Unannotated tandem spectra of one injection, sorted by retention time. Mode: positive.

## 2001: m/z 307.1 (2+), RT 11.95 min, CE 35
strong (>30%): 130.0 242.8 270.0 275.9 298.6 299.3 355.1 356.1 484.3 485.2
medium (5-30%): 131.0 243.8 260.9 276.7 289.1 357.2 409.1 410.2 486.1 538.3 539.2
weak (<5%): 270.7

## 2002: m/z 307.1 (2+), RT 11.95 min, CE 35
strong (>30%): 130.0 131.0 243.0 270.3 276.3 299.1 299.8 355.1 356.2 357.1 485.1 486.1
medium (5-30%): 132.2 179.2 243.8 277.2 290.0 410.1 484.1 487.3 539.2 540.1

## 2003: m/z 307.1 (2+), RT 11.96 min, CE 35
strong (>30%): 130.0 269.9 275.8 298.5 299.2 355.1 356.2 484.1 485.2
medium (5-30%): 131.1 242.7 243.3 289.0 381.1 409.1 410.1 538.1 539.2
weak (<5%): 382.1

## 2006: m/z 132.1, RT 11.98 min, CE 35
strong (>30%): 86.1
medium (5-30%): 87.1

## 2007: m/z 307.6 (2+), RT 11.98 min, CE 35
strong (>30%): 130.1 242.9 269.9 276.0 298.6 299.3 355.1 356.1 484.1 485.2
medium (5-30%): 131.0 261.0 270.7 276.7 289.1 357.1 381.0 409.2 410.2 486.1 538.3 539.3

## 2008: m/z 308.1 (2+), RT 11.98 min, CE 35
strong (>30%): 130.1 131.1 270.3 276.3 299.3 355.2 356.1 485.1
medium (5-30%): 132.1 243.0 243.8 277.2 290.0 300.2 357.1 410.2 411.2 484.2 486.1 487.2 539.1 540.2

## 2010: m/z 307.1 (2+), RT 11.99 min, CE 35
strong (>30%): 130.0 242.8 275.6 298.8 355.1 356.1 484.1 485.1
medium (5-30%): 131.0 260.8 269.6 270.2 276.3 289.0 409.1 410.1 538.2 539.2
weak (<5%): 144.2 381.0

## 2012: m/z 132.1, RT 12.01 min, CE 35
strong (>30%): 86.0
medium (5-30%): 87.1

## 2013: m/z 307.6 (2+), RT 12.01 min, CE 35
strong (>30%): 130.0 243.0 270.0 275.9 298.9 355.1 356.1 484.2 485.1
medium (5-30%): 131.1 270.7 276.6 289.1 290.1 299.7 357.2 409.2 410.2 486.2 538.2 539.1 540.2

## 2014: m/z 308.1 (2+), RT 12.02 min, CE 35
strong (>30%): 130.0 131.1 270.3 276.3 299.4 355.1 356.1 485.1
medium (5-30%): 132.1 242.9 243.8 277.2 290.2 300.2 357.1 382.1 409.2 410.2 484.2 486.2 539.2 540.2

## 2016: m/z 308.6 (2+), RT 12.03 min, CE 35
strong (>30%): 130.1 131.1 243.5 270.8 276.8 299.6 300.3 355.2 356.2 357.1 485.2 486.2
medium (5-30%): 132.0 244.1 261.8 270.2 290.2 358.1 411.2 487.1 540.2 541.1

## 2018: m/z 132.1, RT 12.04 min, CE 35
strong (>30%): 86.1
medium (5-30%): 87.1

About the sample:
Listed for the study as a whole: Physcomitrium patens, blank sample
Acquired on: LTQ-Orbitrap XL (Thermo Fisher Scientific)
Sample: organism: Physcomitrium patens; tissue: gametophore; strain: Gransden; treatment: 14C treatment
Dataset: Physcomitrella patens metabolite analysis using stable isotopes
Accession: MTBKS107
